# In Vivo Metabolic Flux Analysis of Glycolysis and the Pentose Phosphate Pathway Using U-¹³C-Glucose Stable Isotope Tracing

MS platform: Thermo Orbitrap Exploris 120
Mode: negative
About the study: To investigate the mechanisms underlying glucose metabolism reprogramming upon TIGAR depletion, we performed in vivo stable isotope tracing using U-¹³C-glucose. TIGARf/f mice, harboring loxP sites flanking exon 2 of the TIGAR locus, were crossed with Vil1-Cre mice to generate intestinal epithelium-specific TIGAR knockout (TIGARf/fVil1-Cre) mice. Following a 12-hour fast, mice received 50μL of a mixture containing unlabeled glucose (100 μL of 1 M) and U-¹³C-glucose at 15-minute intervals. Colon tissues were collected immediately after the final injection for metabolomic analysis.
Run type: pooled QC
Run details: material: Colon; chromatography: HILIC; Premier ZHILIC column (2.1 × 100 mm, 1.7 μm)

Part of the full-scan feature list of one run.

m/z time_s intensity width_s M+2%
150.887 202 1.6e5 3 -
270.798 202 1.5e5 2 -
284.775 202 1.3e5 2 -
212.839 202 1.2e5 3 -
221.842 202 1.2e5 4 -
354.876 202 1.2e5 4 -
266.804 202 1.1e5 3 -
201.088 202 9.8e4 2 -
161.046 202 9.1e4 4 -
204.088 202 8.9e4 3 -
262.784 202 8.8e4 2 -
163.848 202 8.2e4 3 -
175.025 202 8.0e4 4 -
165.845 202 8.0e4 3 -
202.072 202 7.7e4 2 -
373.141 202 7.6e4 2 -
224.819 202 7.1e4 3 -
350.875 202 7.0e4 3 -
304.979 202 6.7e4 3 -
271.910 202 6.6e4 2 -
286.772 202 6.4e4 3 -
236.953 202 6.2e4 3 -
216.854 202 6.0e4 2 -
154.881 202 5.7e4 3 -
228.813 202 5.6e4 3 -
353.875 202 5.6e4 5 -
230.115 202 5.6e4 3 -
246.025 202 5.5e4 2 -
300.749 202 5.5e4 3 -
272.795 202 5.2e4 2 -
260.787 202 5.1e4 2 -
174.839 202 5.1e4 5 -
174.954 202 4.6e4 3 -
278.758 202 4.4e4 1 -
273.073 202 4.4e4 4 -
186.004 202 4.1e4 2 -
299.779 202 4.0e4 3 -
308.885 202 4.0e4 4 -
158.046 202 3.9e4 3 -
273.910 202 3.8e4 4 -
